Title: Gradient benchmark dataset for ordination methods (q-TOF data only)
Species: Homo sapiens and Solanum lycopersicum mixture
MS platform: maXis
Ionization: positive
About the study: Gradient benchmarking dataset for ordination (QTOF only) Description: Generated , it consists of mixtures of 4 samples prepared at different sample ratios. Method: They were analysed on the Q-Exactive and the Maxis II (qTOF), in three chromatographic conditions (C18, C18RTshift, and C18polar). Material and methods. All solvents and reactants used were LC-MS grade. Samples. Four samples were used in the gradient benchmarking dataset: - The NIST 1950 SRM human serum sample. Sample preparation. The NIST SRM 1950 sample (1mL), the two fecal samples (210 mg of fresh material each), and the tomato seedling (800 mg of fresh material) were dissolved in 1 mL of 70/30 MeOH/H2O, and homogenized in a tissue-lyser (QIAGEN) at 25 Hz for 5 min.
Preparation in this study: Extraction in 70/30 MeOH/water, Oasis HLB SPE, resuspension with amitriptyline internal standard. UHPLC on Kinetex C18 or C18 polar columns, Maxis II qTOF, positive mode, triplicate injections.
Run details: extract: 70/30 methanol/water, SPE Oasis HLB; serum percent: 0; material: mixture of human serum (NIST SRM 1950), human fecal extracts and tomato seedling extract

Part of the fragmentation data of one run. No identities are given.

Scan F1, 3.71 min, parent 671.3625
# m/e	Abund
509.2735	100
510.2726	22
421.1342	13
344.1515	10
365.1062	10
597.2976	8
344.6537	6
345.1493	6
251.0822	6
602.0361	5

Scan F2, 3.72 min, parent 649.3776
# m/e	Abund
233.1894	100
215.1793	71
307.2265	32
135.1142	30
121.0992	22
149.1324	21
325.2354	20
205.1989	18
234.1933	18
123.1200	17

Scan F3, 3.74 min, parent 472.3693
# m/e	Abund
271.2057	100
412.3232	96
161.1328	40
149.0955	35
383.2924	32
394.3105	27
413.3258	22
272.2102	22
454.3364	14
384.2951	12

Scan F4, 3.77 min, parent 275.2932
# m/e	Abund
256.2650	100
106.0875	62
102.0909	29
212.2374	20
257.2644	19
230.2447	16
88.0756	9
231.2484	8
111.0432	7
105.0688	7

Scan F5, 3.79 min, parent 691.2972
# m/e	Abund
603.2307	100
660.2405	93
676.2396	93
677.2419	88
601.2198	85
602.0204	80
589.1957	71
158.9886	70
674.2610	66
633.0002	59

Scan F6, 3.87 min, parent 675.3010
# m/e	Abund
633.2549	100
634.2595	53
573.2320	27
635.2600	24
574.2355	13
601.2219	11
602.2261	11
636.2637	8
214.1848	5
180.1026	4

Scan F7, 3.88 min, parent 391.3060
# m/e	Abund
215.1793	100
327.2679	53
309.2570	27
201.1645	26
355.2612	23
159.1164	22
107.0837	20
147.1171	18
216.1821	18
199.1479	18

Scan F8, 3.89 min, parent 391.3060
# m/e	Abund
215.1794	100
327.2678	43
147.1163	28
201.1646	27
355.2639	24
309.2573	23
145.1014	22
199.1475	20
161.1322	20
213.1628	18

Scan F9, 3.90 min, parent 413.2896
# m/e	Abund
161.1319	100
109.1014	71
271.2246	59
149.1357	52
411.2576	49
159.1138	48
213.1627	47
227.1777	45
107.0841	44
203.1817	43

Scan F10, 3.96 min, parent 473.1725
# m/e	Abund
205.1588	100
145.1013	44
201.1636	44
187.1464	42
361.1377	34
189.1659	32
175.1483	27
161.1272	26
95.0844	25
119.0843	24

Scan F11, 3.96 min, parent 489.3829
# m/e	Abund
205.1578	100
201.1645	75
189.1634	73
219.1752	51
407.3333	41
187.1482	37
161.1337	24
425.3365	21
203.1782	20
191.1803	19

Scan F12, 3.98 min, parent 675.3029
# m/e	Abund
660.2416	100
661.2474	54
644.2449	36
555.1862	34
662.2436	32
645.2435	22
643.2400	18
556.1920	13
573.2142	12
617.2259	11

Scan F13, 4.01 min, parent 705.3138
# m/e	Abund
646.2520	100
675.2433	98
275.2012	83
632.2428	83
647.2372	77
585.2069	69
647.2867	69
616.2590	63
449.2672	62
283.1517	60

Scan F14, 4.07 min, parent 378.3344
# m/e	Abund
305.2972	100
332.3062	41
306.2966	21
95.0575	16
334.3185	16
334.2864	9
333.3052	8
305.2395	8
331.2224	7
337.2044	6

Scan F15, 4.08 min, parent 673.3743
# m/e	Abund
511.2779	100
657.2586	94
643.2390	84
644.2515	69
602.0332	54
645.2728	46
571.2370	44
185.0174	44
107.0867	41
333.2111	40

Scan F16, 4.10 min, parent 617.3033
# m/e	Abund
283.0190	100
335.2585	40
336.2646	9
540.0027	9
284.0226	7
203.0546	7
477.9936	4
265.0089	4
93.0720	4
476.0023	3

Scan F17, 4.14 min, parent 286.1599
# m/e	Abund
201.0548	100
171.0444	21
135.0438	21
143.0487	20
115.0542	16
202.0587	12
173.0605	8
159.0435	5
144.0533	3
172.0473	2

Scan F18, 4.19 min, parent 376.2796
# m/e	Abund
302.1862	100
292.2018	96
209.1299	67
293.1889	54
275.1768	48
218.1302	34
303.1904	21
147.1182	21
215.1792	16
208.1455	14

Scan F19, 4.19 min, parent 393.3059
# m/e	Abund
376.2598	100
302.1861	20
377.2612	19
292.2019	11
293.1844	5
209.1297	5
275.1761	4
218.1260	4
378.2669	4
149.0219	3

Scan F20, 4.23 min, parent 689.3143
# m/e	Abund
674.2557	100
675.2612	41
676.2542	27
555.1908	26
657.2714	24
659.2579	24
615.2313	22
631.2419	21
557.1982	18
459.3481	18

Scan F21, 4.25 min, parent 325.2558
# m/e	Abund
215.1804	100
135.1162	96
107.0859	94
93.0696	90
121.1009	88
133.1003	85
131.0854	84
145.1008	80
159.1171	78
95.0855	77

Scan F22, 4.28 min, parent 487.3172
# m/e	Abund
215.1803	100
233.1900	71
135.1157	54
121.0997	42
133.1008	42
149.1324	38
159.1168	37
107.0851	33
145.1002	29
173.1309	28

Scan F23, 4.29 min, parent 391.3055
# m/e	Abund
309.2585	100
145.1011	69
355.2642	45
199.1486	33
215.1796	28
201.1646	27
213.1645	25
149.1320	22
337.2532	21
310.2625	21

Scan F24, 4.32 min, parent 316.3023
# m/e	Abund
280.2603	100
250.2533	50
298.2746	39
262.2510	36
95.0868	32
91.0528	27
281.2672	26
105.0681	25
107.0855	19
109.0989	18

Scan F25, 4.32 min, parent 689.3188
# m/e	Abund
658.2656	100
671.2719	70
657.2559	48
659.2668	42
672.2758	30
660.2623	29
556.2001	26
673.2699	20
557.1941	20
630.2320	16

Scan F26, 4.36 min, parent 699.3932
# m/e	Abund
537.3059	100
538.3080	29
358.1646	27
358.6648	14
365.1050	12
277.1398	9
421.1312	7
321.0513	6
539.3130	5

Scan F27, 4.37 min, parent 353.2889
# m/e	Abund
261.2229	100
121.1022	37
173.1301	29
149.1333	29
133.1035	28
107.0854	26
243.2119	25
131.0852	24
163.1491	23
109.1003	21

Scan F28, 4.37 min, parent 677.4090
# m/e	Abund
261.2216	100
335.2593	26
243.2113	25
353.2689	20
262.2247	19
135.1158	12
149.1320	11
173.1326	10
109.1002	9
187.1487	8

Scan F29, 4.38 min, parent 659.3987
# m/e	Abund
335.2586	100
261.2229	32
336.2615	24
127.0389	23
97.0276	15
145.0502	15
135.1157	10
149.1319	9
262.2273	9
183.0631	9

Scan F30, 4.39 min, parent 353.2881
# m/e	Abund
261.2209	100
95.0846	69
121.1008	60
109.1009	59
107.0846	56
149.1321	55
93.0687	52
131.0861	48
135.1161	45
145.1010	40

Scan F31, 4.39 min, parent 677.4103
# m/e	Abund
261.2215	100
243.2108	25
335.2586	25
262.2251	19
353.2697	19
135.1164	14
149.1322	13
173.1328	11
121.1012	10
163.1483	10

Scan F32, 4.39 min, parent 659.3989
# m/e	Abund
335.2592	100
261.2225	30
336.2624	21
97.0272	15
127.0392	13
145.0495	13
183.0650	10
109.1003	10
201.0767	10
91.0402	8

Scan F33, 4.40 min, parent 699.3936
# m/e	Abund
537.3030	100
358.1658	63
358.6674	27
538.3069	27
277.1375	17
359.1702	15
365.1066	11
228.0594	9
156.0355	7
421.1361	6

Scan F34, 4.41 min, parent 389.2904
# m/e	Abund
147.1167	100
325.2528	96
145.1007	49
199.1480	38
213.1629	38
307.2415	38
353.2486	37
197.1329	32
211.1484	27
326.2553	21

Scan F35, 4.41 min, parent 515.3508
# m/e	Abund
261.2217	100
243.2104	35
135.1158	34
173.1316	28
109.0992	27
187.1487	21
147.1169	20
161.1352	20
149.1322	20
107.0867	19

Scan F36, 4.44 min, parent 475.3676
# m/e	Abund
165.0910	100
149.0954	12
93.0656	10
341.1092	10
119.0866	10
133.0997	9
166.0973	9
335.2688	8
121.1026	7
137.0977	7

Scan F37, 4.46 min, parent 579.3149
# m/e	Abund
261.2218	100
243.2115	27
353.2680	21
262.2257	21
335.2584	14
173.1330	11
135.1161	11
149.1327	9
121.1007	8
163.1490	8

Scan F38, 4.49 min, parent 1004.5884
# m/e	Abund
285.2431	100
426.2625	61
408.2517	25
286.2495	18
617.2273	17
365.2089	10
427.2669	9
254.2533	6
618.2375	5
216.0659	5

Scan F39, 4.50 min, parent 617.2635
# m/e	Abund
300.9906	100
282.9803	52
317.1803	38
335.1927	33
264.9709	33
540.0052	24
391.2158	16
375.0238	14
302.9881	13
557.2020	13

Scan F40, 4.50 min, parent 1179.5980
# m/e	Abund
375.2518	100
601.2635	76
376.2521	31
602.2710	20
603.2665	8
583.2557	6
623.2424	4
129.1030	4
155.0724	3
342.0607	3

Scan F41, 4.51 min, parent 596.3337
# m/e	Abund
337.2748	100
338.2783	25
261.2210	11
263.2422	6
147.1194	6
149.1338	6
311.1370	5
121.1016	5
95.0877	5
155.0106	5

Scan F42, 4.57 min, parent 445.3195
# m/e	Abund
427.2823	100
409.2720	79
173.0970	40
331.2266	32
185.1311	31
227.1437	31
301.1787	30
428.2869	28
311.2002	28
109.0652	26

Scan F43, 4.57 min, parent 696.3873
# m/e	Abund
537.3043	100
261.2223	70
358.1650	25
538.3112	18
353.2750	15
277.1392	14
243.2091	12
187.1507	11
358.6686	10
335.2256	8

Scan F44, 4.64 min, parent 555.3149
# m/e	Abund
237.2226	100
219.2102	59
311.2579	53
135.1164	28
121.0999	19
238.2249	18
149.1333	16
312.2603	11
163.1494	10
95.0850	9

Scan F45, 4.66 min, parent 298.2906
# m/e	Abund
280.2632	100
250.2535	47
95.0847	22
262.2546	21
281.2663	17
107.0840	13
91.0543	12
109.1003	10
119.0880	10
100.0757	9

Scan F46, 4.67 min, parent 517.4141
# m/e	Abund
184.0737	100
104.1082	16
185.0761	12
487.3726	8
515.3734	8
258.1092	6
124.9984	5
335.2623	5
311.2523	3
488.3723	3

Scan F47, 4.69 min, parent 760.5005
# m/e	Abund
292.1901	100
184.0746	39
292.1614	37
758.5521	25
163.1053	23
598.4225	22
104.1070	21
173.1384	21
195.1062	21
451.2641	21

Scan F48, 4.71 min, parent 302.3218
# m/e	Abund
284.2985	100
106.0876	32
285.3046	27
281.9138	26
240.2722	22
222.8234	21
105.0316	20
105.0696	20

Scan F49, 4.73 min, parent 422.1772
# m/e	Abund
270.1405	100
284.1567	24
271.1442	16
344.1746	16
256.1278	9
242.1112	9
342.1602	8
343.1669	5
328.1435	5
282.1393	4

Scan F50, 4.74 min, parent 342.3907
# m/e	Abund
186.2248	100
202.2183	38
187.2206	30
184.2092	19
241.2279	19
113.0695	17
197.1420	17

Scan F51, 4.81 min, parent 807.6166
# m/e	Abund
415.2825	100
416.2859	27
433.2920	12
357.2795	6
434.2960	3
417.2883	3

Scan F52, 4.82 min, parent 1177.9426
# m/e	Abund
357.2794	100
358.2827	25
375.2901	15
785.5921	7
339.2698	6
376.2928	4
786.5942	3
359.2853	3

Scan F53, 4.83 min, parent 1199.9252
# m/e	Abund
415.2824	100
416.2859	24
433.2932	13
807.5734	10
808.5765	5
417.2890	4
434.2968	3

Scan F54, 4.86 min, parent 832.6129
# m/e	Abund
299.2591	100
440.2745	69
155.0108	43
229.0470	33
441.2612	32
422.2668	23
173.0242	21
300.2613	21
445.2067	17
268.2627	15

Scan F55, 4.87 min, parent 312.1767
# m/e	Abund
169.0647	100
141.0695	67
227.0697	37
197.0604	32
199.0753	24
131.0494	15
142.0737	14
103.0539	10
170.0678	8
228.0737	6

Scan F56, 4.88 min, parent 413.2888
# m/e	Abund
337.2529	100
355.2646	55
215.1826	43
221.1536	41
175.1100	41
199.1481	41
145.1005	39
121.1003	35
123.0855	35
248.1678	34

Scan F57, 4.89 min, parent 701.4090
# m/e	Abund
539.3184	100
540.3247	21
359.1726	17
365.1081	12
359.6740	11
421.1372	8
156.0359	6
541.3209	6
360.1732	4
539.2330	4

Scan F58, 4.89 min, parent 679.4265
# m/e	Abund
263.2369	100
337.2746	67
245.2264	61
264.2429	17
109.1011	13
246.2308	12
175.1486	11
338.2764	11
163.1477	11
147.1167	9

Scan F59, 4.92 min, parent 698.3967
# m/e	Abund
539.3160	100
337.2754	26
337.2273	23
109.1031	22
365.1061	18
338.2696	17
245.2238	17
347.1021	17
353.1987	16
263.2344	16

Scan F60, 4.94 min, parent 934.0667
# m/e	Abund
187.1078	100
484.2236	77
371.1416	42
456.2261	34
597.3098	28
343.1431	24
209.0928	23
485.2273	21
260.1606	18
826.4048	17

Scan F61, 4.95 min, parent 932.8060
# m/e	Abund
187.1075	100
371.1374	78
484.2239	72
597.3116	43
456.2302	31
343.1430	24
143.1185	24
598.3049	20
171.1125	18
274.0869	16

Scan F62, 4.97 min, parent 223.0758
# m/e	Abund
209.0145	100
207.0322	96
190.9997	65
169.0360	50
192.0010	20
151.0210	16
163.0582	15
208.0345	15
178.9655	12
197.0043	12

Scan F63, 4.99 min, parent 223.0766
# m/e	Abund
209.0112	100
207.0325	51
191.0036	27
171.0103	14
208.0357	13
214.9847	13
192.9967	12
187.9675	12
169.0443	12
191.9998	10

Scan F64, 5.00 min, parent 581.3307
# m/e	Abund
263.2375	100
245.2272	73
337.2758	50
246.2316	21
109.1003	21
264.2429	20
163.1468	17
175.1482	15
161.1328	14
95.0858	13

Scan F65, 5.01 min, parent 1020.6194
# m/e	Abund
299.2587	100
440.2791	69
300.2611	23
422.2695	20
441.2816	14
379.2273	11
268.2634	9
423.2687	9
216.0625	5
155.0092	5

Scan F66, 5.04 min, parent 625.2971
# m/e	Abund
622.0291	100
623.0325	32
540.0069	16
477.9906	7
558.0165	6
393.9711	4
541.0109	4
475.9953	4
455.9893	3
413.9785	3

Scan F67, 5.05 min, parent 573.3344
# m/e	Abund
313.2742	100
314.2773	17
155.0103	12
98.9827	4
239.2380	4
261.0410	4
173.0232	3
315.2785	2

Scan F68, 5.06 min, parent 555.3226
# m/e	Abund
155.0112	100
313.2762	41
98.9840	20
239.2377	13
109.1008	7
156.0148	5
184.0742	5
317.0701	5
95.0839	4
91.0516	4

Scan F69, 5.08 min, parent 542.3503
# m/e	Abund
146.9819	100
337.2762	50
483.2481	36
484.2528	14
338.2675	9
123.1139	8
359.2644	7
87.0986	7
256.2654	6
137.1367	5

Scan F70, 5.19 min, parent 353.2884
# m/e	Abund
261.2221	100
107.0853	98
135.1177	67
109.1009	64
121.1014	63
131.0851	60
145.1005	51
149.1324	48
93.0698	47
95.0843	45

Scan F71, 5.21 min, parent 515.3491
# m/e	Abund
261.2220	100
149.1315	31
243.2116	30
135.1166	26
335.2586	23
121.1002	23
173.1319	23
109.1006	19
123.1167	18
95.0852	18

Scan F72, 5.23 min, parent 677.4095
# m/e	Abund
515.3204	100
516.3224	27
365.1050	11
674.3849	10
421.1306	10
347.0901	8
674.8782	7
347.1703	7
517.3231	7
422.1327	5

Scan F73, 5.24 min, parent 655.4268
# m/e	Abund
313.2750	100
239.2381	59
314.2792	19
257.2480	12
240.2422	11
331.2843	7
109.1005	7
221.2276	6
137.1321	4
145.0482	4

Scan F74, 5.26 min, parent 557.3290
# m/e	Abund
313.2746	100
239.2378	61
314.2781	23
257.2489	15
95.0847	10
240.2411	9
109.1025	8
221.2288	7
191.0017	5
123.1157	5

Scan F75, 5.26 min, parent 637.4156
# m/e	Abund
595.2478	100
300.9912	32
596.2502	29
282.9776	19
613.2599	17
313.2735	16
264.9694	12
597.2545	9
331.2140	9
375.0253	7

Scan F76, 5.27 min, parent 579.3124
# m/e	Abund
353.2674	100
354.2701	27
249.0060	15
230.9947	11
341.0510	8
212.9843	4
395.2792	4
149.0235	3
481.3201	3

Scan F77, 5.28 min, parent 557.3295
# m/e	Abund
313.2742	100
239.2380	59
314.2772	19
257.2481	15
109.1006	11
95.0851	10
240.2413	9
123.1166	6
191.0006	5
221.2281	4

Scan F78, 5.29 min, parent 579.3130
# m/e	Abund
353.2673	100
354.2709	25
249.0034	12
230.9941	11
341.0511	8
395.2794	5
212.9835	4
149.0202	3
481.3200	3
115.0365	3

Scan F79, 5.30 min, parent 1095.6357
# m/e	Abund
539.2886	100
540.2922	26
239.2373	25
313.2740	12
541.2918	9
191.0013	5
209.0128	5
240.2417	4
127.0389	3
257.2509	2

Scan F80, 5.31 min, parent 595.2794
# m/e	Abund
300.9898	100
282.9790	66
264.9708	36
331.2151	36
375.0254	23
219.0202	15
313.2083	14
369.2293	13
201.0118	12
246.9629	11

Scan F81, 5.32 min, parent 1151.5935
# m/e	Abund
595.2469	100
596.2512	29
613.2581	17
597.2570	8
614.2535	5
577.2333	3
925.5129	3
601.2623	3
598.2513	2
636.2796	2

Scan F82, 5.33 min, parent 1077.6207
# m/e	Abund
539.2900	100
239.2374	31
313.2720	30
540.2921	25
541.2872	9
209.0141	7
191.0027	6
240.2425	4
520.3393	3
314.2763	3

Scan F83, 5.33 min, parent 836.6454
# m/e	Abund
253.1961	100
818.6042	47
254.1996	43
819.5855	39
159.1150	38
261.2222	37
171.1137	35
114.0922	34
157.1064	34
256.2153	30

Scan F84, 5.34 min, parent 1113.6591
# m/e	Abund
313.2748	100
239.2383	59
331.2854	39
314.2762	17
240.2425	12
539.2863	8
332.2886	7
257.2466	5
190.9986	4
331.2455	4

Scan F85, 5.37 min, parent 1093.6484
# m/e	Abund
539.2892	100
537.3038	92
538.3070	28
239.2374	27
540.2921	17
313.2743	16
191.0015	7
240.2398	4
257.2479	4
209.0136	3

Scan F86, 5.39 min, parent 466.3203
# m/e	Abund
325.2738	100
326.2792	28
151.0779	22
294.2810	18
155.0110	18
142.0280	13
191.1057	11
149.0945	9
355.2677	8
98.9816	8

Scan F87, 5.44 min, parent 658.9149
# m/e	Abund
416.3513	100
161.1322	61
601.2606	57
417.3576	48
650.3779	32
124.1121	30
255.2113	28
649.8785	20
147.1194	17
109.0296	15

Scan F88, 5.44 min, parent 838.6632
# m/e	Abund
255.2114	100
161.1329	41
820.6063	33
821.6152	19
695.4913	18
261.2203	16
114.0912	15
135.1170	14
147.1139	12
144.1398	12

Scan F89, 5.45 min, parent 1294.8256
# m/e	Abund
416.3519	100
838.6134	32
255.2126	32
398.3389	28
273.2211	20
405.2589	20
417.3552	19
423.2758	18
145.0512	17
839.6192	15

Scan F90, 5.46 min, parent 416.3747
# m/e	Abund
273.2204	100
161.1315	92
255.2121	70
398.3378	67
147.1163	34
399.3446	30
124.1126	15
274.2240	14
159.1149	13
135.1169	12

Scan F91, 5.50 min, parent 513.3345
# m/e	Abund
511.3465	100
261.2203	95
385.2572	76
166.8612	74

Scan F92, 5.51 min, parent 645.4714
# m/e	Abund
203.0538	100
465.3696	38
466.3731	9
622.0333	4
205.0384	4
331.1943	3
205.0656	3
113.1004	3
226.8704	3
233.1480	3

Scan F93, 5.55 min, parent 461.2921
# m/e	Abund
335.2589	100
127.0153	30
95.0848	23
155.0111	22
98.9847	21
149.1320	18
336.2612	17
107.0865	16
165.0923	14
93.0698	14

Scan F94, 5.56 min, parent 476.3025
# m/e	Abund
433.2323	100
313.2736	76
165.0901	45
195.0050	37
434.2369	26
415.2228	20
353.2639	12
176.9931	11
228.9750	11
314.2779	11

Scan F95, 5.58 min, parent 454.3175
# m/e	Abund
313.2740	100
314.2775	20
282.2792	20
155.0100	5
283.2834	4
239.2374	3
315.2805	2
98.9841	2
173.0211	2

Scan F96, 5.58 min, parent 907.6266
# m/e	Abund
313.2739	100
454.2928	66
436.2845	24
455.2985	18
314.2769	16
393.2405	13
282.2780	9
216.0645	9
437.2859	7
394.2473	3

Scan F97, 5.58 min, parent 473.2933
# m/e	Abund
433.2320	100
313.2737	81
412.3200	42
255.2120	34
449.1956	29
308.9445	21
165.0899	19
190.9645	17
228.9775	16
394.3102	16

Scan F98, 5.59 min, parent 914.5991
# m/e	Abund
313.2741	100
454.2927	44
314.2787	28
436.2802	15
455.2976	12
216.0668	9
297.2058	9
282.2790	8
393.2401	5
155.0101	3

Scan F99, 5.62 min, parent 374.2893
# m/e	Abund
123.0439	100
149.0599	11
124.0470	11
177.0875	10
163.0748	10
301.1831	8
137.0584	6
109.1014	5
145.0629	4
131.0497	4

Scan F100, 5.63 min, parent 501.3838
# m/e	Abund
218.9954	100
200.9850	72
337.2700	64
317.1802	63
499.3298	59
335.1948	57
104.1089	55
499.3765	54
132.1013	44
203.0656	37

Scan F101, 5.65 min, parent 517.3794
# m/e	Abund
459.2514	100
313.2729	40
146.9804	36
460.2518	21
254.9704	13
145.0494	11
104.1055	11
176.9966	9
337.2721	7
314.2906	6

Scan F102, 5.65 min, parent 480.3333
# m/e	Abund
165.0912	100
339.2907	94
166.0931	27
148.9964	24
109.1004	16
340.2910	16
335.2633	13
137.0941	13
111.1136	11
121.1039	11

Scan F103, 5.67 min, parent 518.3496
# m/e	Abund
459.2484	100
104.1067	36
518.3523	31
313.2759	27
146.9833	25
460.2512	18
86.0948	15
156.1376	11
184.0750	6
415.2201	6

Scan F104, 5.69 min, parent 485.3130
# m/e	Abund
313.2741	100
314.2759	13
155.0102	12
98.9832	8
173.0220	5
239.2396	3
95.0834	3
109.0979	2
315.2801	2

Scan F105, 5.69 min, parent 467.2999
# m/e	Abund
189.1269	100
149.0951	67
155.0113	20
190.1309	18
313.2752	17
150.1005	16
203.1436	13
175.1113	12
174.1048	6
109.1035	5

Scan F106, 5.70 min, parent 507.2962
# m/e	Abund
195.0044	100
313.2751	92
176.9920	25
415.2205	21
314.2755	16
269.0422	13
123.1200	8
313.2213	8
315.2868	7
184.0715	7

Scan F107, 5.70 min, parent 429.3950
# m/e	Abund
149.0961	100
189.1271	64
203.1420	24
175.1126	16
174.1046	12
177.0876	7
145.0613	6
427.2844	6
190.1286	6
411.3652	6

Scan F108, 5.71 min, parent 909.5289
# m/e	Abund
681.3442	100
631.2574	49
682.3480	38
285.1021	30
747.4227	26
267.0967	24
632.2540	19
267.1561	18
683.3441	17
437.1730	14

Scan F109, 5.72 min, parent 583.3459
# m/e	Abund
265.2534	100
339.2896	54
247.2447	34
558.0193	28
121.0986	24
149.1329	18
340.2908	18
266.2588	14
109.0999	14
107.0864	8

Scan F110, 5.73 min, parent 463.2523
# m/e	Abund
189.1286	100
285.1000	82
149.0955	73
155.0112	47
335.2545	33
98.9856	26
175.1107	25
127.0149	23
183.0439	18
135.1209	18

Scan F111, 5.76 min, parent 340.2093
# m/e	Abund
131.0495	100
112.0742	55
138.0929	28
103.0503	24
161.0595	23
164.1087	22
179.1298	14
132.0513	11
150.0936	11
136.0730	10

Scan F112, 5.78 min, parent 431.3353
# m/e	Abund
145.0593	100
106.0494	45
280.2601	35
116.0334	26
251.2367	25
149.0938	19
233.2274	18
146.0644	17
189.1296	15
163.0706	15

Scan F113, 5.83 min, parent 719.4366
# m/e	Abund
491.2632	100
469.2066	39
492.2652	22
307.2282	13
470.2092	10
251.1235	9
493.2671	8
243.0860	7
491.1953	6
193.1232	5

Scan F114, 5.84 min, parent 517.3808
# m/e	Abund
515.3344	100
497.3240	61
285.1026	40
193.1215	38
498.3270	33
211.1340	27
147.1178	21
121.0995	19
157.1014	16
337.2737	15

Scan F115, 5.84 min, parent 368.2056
# m/e	Abund
285.1006	100
267.0894	45
286.1071	19
249.0815	14
203.0608	8
339.2183	7
171.0363	6
307.1585	6
303.1063	6
223.0757	5

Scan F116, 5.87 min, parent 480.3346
# m/e	Abund
339.2901	100
165.0917	73
308.2943	22
340.2900	20
155.0090	11
166.0952	9
135.1170	9
265.2522	8
98.9827	6
109.1025	6

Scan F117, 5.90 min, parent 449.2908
# m/e	Abund
337.2738	100
112.9997	35
338.2751	24
169.0267	18
95.0851	10
133.1001	9
109.1011	8
187.0365	7
147.1171	7
107.0811	6

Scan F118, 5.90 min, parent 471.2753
# m/e	Abund
337.2750	100
134.9813	58
109.1006	28
338.2816	23
189.1641	13
135.1174	11
161.1349	11
107.0874	10
209.0207	10
263.2384	9
